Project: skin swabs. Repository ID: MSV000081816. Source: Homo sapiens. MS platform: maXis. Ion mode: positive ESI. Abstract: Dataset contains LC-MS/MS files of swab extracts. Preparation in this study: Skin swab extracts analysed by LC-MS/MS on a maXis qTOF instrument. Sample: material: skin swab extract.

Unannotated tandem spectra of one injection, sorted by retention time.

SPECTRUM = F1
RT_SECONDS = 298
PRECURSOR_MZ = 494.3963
Product m/z    RA
89.063         5
109.064        3
109.095        1
147.102        3
212.123        3
212.237        25
215.183        2
254.253        2
286.091        2
331.137        3
337.096        3
350.986        2
377.133        2
399.249        1
402.320        2
418.992        2
427.051        1
432.974        2
438.323        1
456.225        2
467.830        3
478.227        2
491.271        1
492.268        1
492.742        1
494.403        100
$$$$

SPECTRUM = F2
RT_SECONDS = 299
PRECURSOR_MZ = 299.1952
Product m/z    RA
110.106        52
129.087        64
175.148        55
197.130        59
211.112        62
239.240        87
245.152        100
255.207        44
258.172        49
260.045        36
262.897        55
283.026        37
283.204        80
297.183        86
$$$$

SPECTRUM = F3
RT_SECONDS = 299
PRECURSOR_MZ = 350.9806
Product m/z    RA
133.087        13
167.106        18
189.090        31
195.085        13
206.141        8
209.127        10
220.173        11
242.201        8
254.007        10
269.186        12
272.981        28
274.978        25
289.212        16
293.023        8
298.034        11
305.210        12
311.128        14
313.013        7
315.175        10
315.201        8
333.251        9
333.282        7
335.230        8
337.059        9
341.120        7
348.987        100
349.137        7
349.229        11
$$$$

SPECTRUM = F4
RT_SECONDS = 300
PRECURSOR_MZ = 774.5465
Product m/z    RA
87.045         7
89.053         9
133.085        9
183.174        6
221.131        11
224.236        9
227.255        6
254.245        10
264.202        5
308.208        8
309.145        6
343.211        6
376.213        6
422.132        7
435.083        5
472.140        7
480.233        5
481.719        7
506.402        12
520.415        5
549.194        6
667.380        5
681.422        5
716.998        5
770.892        5
771.663        6
772.542        5
774.557        100
$$$$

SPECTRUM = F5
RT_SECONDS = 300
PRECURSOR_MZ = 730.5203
Product m/z    RA
173.117        71
226.254        58
232.127        73
233.065        64
303.194        60
309.251        57
310.143        58
327.015        42
335.211        53
336.116        62
359.151        57
373.052        44
385.089        81
462.370        71
475.905        60
481.055        43
483.259        100
486.724        48
501.232        49
516.239        45
535.462        62
571.071        49
589.246        42
605.226        53
623.236        53
688.345        45
712.342        48
728.579        51
$$$$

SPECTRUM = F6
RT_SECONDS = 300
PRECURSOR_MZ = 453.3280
Product m/z    RA
95.086         12
121.100        10
124.080        9
133.088        13
157.101        12
173.136        16
175.146        11
187.148        44
191.176        23
201.163        50
206.169        9
212.234        14
213.159        19
215.183        12
219.176        46
230.250        15
235.168        16
247.147        15
261.185        11
263.169        10
287.145        10
370.682        10
399.265        9
407.328        53
408.325        11
450.369        20
451.380        14
453.333        100
$$$$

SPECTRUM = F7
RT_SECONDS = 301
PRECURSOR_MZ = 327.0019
Product m/z    RA
98.952         4
98.985         100
116.996        3
139.020        5
147.116        4
159.966        4
165.057        4
174.992        83
175.029        6
175.995        6
176.991        7
179.108        3
185.130        3
201.069        3
212.132        3
241.199        3
248.063        4
250.998        52
251.113        3
252.996        16
257.107        3
267.271        4
281.158        5
291.990        3
304.309        4
309.204        3
325.229        3
327.006        6
$$$$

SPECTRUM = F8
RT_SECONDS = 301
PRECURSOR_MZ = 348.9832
Product m/z    RA
85.103         40
107.082        30
167.071        29
167.119        37
174.989        21
176.988        36
189.089        37
228.120        33
230.268        36
244.083        40
252.996        18
253.998        30
254.990        21
257.182        27
272.985        100
274.188        27
287.137        30
290.122        28
303.156        26
303.196        22
328.069        26
329.179        33
329.986        27
332.913        20
333.197        18
333.237        18
337.021        23
347.158        24
$$$$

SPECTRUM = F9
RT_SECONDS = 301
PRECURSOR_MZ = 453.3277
Product m/z    RA
123.120        23
123.156        32
131.071        20
147.129        20
158.102        24
176.147        21
178.094        20
187.144        32
201.183        22
204.120        23
210.070        28
216.183        43
217.161        26
219.175        50
227.260        21
233.201        28
235.175        31
239.046        19
261.186        24
268.218        23
295.239        27
333.731        21
366.240        21
407.335        100
409.343        38
419.218        25
434.785        28
445.811        36
$$$$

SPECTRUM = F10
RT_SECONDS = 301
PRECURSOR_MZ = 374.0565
Product m/z    RA
98.986         4
148.070        4
148.099        9
148.151        2
174.111        3
209.128        2
226.216        100
227.222        5
228.227        3
241.003        3
296.035        3
313.210        2
327.004        3
329.011        3
329.027        3
333.036        2
334.206        5
372.212        2
$$$$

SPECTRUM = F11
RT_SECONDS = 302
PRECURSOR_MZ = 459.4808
Product m/z    RA
87.045         6
89.059         5
177.106        10
203.175        5
205.142        5
227.215        6
230.249        100
231.251        17
256.109        6
268.225        10
268.254        5
270.239        5
300.272        6
320.218        6
345.005        5
345.201        7
382.121        5
414.298        5
416.252        5
419.184        5
421.289        6
438.179        6
441.231        6
441.773        6
445.140        6
457.273        7
457.432        7
459.483        39
$$$$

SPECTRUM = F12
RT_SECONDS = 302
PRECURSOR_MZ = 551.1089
Product m/z    RA
103.040        5
116.088        7
128.151        5
147.101        9
149.023        51
169.102        6
173.155        8
177.105        9
193.049        100
206.056        6
228.120        13
265.079        5
293.026        7
298.346        5
313.063        5
341.063        9
359.079        6
385.088        70
386.095        7
387.097        5
406.726        5
455.122        6
475.240        7
486.343        7
528.334        5
533.110        8
533.320        6
534.108        8
$$$$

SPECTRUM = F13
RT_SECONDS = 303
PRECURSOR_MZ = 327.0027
Product m/z    RA
98.984         100
149.029        3
174.991        62
175.043        8
176.983        10
182.165        5
209.155        6
216.016        14
220.817        3
226.218        6
228.222        7
244.073        4
250.997        52
252.010        10
252.991        15
253.036        7
285.274        12
287.929        6
288.036        7
293.205        6
299.266        7
325.267        7
327.000        6
$$$$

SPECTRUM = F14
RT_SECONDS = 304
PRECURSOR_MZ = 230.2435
Product m/z    RA
147.115        37
186.958        38
200.972        41
212.231        32
228.274        100
$$$$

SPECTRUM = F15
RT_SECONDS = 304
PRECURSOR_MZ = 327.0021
Product m/z    RA
98.983         100
99.056         6
123.116        9
158.105        16
175.009        10
176.989        20
219.199        17
227.067        4
241.128        10
247.229        14
250.997        57
275.197        10
285.271        14
286.074        10
308.180        24
325.269        15
$$$$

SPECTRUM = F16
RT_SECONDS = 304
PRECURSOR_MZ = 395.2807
Product m/z    RA
85.101         6
89.064         8
139.047        8
147.115        6
183.170        5
195.105        7
198.916        5
202.796        2
226.019        10
259.173        7
260.170        3
269.163        2
285.144        6
322.085        7
335.082        3
335.138        4
355.179        5
357.203        10
367.240        1
379.326        6
395.285        100
$$$$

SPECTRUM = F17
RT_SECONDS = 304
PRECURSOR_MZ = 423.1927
Product m/z    RA
81.069         62
123.115        63
141.130        53
187.068        63
212.200        61
213.110        51
221.156        100
226.015        64
231.101        55
333.120        30
343.251        48
361.170        52
367.993        66
376.212        52
376.265        97
381.080        53
404.281        74
421.267        79
421.332        92
$$$$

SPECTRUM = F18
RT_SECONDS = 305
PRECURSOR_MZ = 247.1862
Product m/z    RA
81.070         3
95.086         7
137.130        8
155.143        72
156.145        6
173.156        3
214.179        5
229.178        100
230.180        11
247.189        8
$$$$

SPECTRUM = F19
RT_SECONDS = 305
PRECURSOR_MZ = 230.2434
Product m/z    RA
155.142        10
156.148        2
188.092        3
230.247        100
$$$$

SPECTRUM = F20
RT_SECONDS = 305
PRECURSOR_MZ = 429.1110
Product m/z    RA
136.915        9
154.930        8
189.109        9
193.049        32
195.052        8
213.120        9
226.209        9
228.131        9
237.072        8
255.174        7
269.170        9
281.100        9
294.069        7
298.283        10
305.099        8
310.348        8
341.061        12
341.129        10
359.075        8
372.135        7
382.165        7
385.095        30
386.092        21
389.154        9
395.269        7
411.361        7
412.322        7
429.112        100
$$$$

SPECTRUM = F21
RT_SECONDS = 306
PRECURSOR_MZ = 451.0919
Product m/z    RA
144.931        30
165.093        13
180.146        32
183.120        22
201.177        26
211.171        14
212.204        56
223.133        22
229.108        14
247.906        26
257.225        18
270.901        19
309.222        14
312.125        11
313.204        17
329.265        16
353.279        15
375.184        13
417.269        15
431.134        18
431.309        18
432.126        18
432.277        19
433.295        8
444.087        13
448.421        20
449.272        22
451.096        100
$$$$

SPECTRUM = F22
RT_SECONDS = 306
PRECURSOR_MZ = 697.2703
Product m/z    RA
101.062        15
133.081        28
140.067        18
149.056        18
206.057        19
229.106        18
257.231        16
280.239        11
285.154        12
343.105        14
359.199        17
371.175        13
372.963        13
387.987        11
414.178        10
420.147        11
451.101        100
452.097        61
457.291        12
492.187        12
537.258        12
636.164        13
639.334        11
642.241        12
649.925        15
661.119        12
677.370        11
695.468        34
$$$$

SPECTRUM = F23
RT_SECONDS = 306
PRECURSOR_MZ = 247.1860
Product m/z    RA
155.140        49
173.150        35
229.178        100
$$$$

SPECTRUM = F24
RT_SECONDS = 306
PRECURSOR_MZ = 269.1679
Product m/z    RA
137.122        5
153.126        28
209.218        22
234.188        41
235.199        12
251.202        45
267.195        13
267.283        17
269.171        100
$$$$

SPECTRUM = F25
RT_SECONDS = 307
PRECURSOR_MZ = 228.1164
Product m/z    RA
128.947        53
129.053        81
129.942        100
141.961        60
210.208        58
$$$$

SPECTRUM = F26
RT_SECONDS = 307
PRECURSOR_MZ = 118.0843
Product m/z    RA
118.084        100
118.113        25
$$$$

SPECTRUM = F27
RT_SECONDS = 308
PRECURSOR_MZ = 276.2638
Product m/z    RA
91.053         100
99.986         16
157.066        20
184.199        13
184.230        4
185.208        17
187.120        21
189.131        19
199.117        16
236.914        17
257.163        28
274.267        11
274.308        22
$$$$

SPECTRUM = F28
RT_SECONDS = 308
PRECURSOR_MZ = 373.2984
Product m/z    RA
160.984        5
179.069        5
195.090        6
254.245        100
255.254        10
269.269        7
271.115        4
305.180        3
323.216        5
353.142        2
353.210        5
$$$$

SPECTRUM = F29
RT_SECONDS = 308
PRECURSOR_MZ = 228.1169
Product m/z    RA
146.959        86
209.151        100
$$$$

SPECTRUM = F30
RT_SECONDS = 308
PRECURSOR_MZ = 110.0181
Product m/z    RA
87.007         35
98.016         22
110.020        100
$$$$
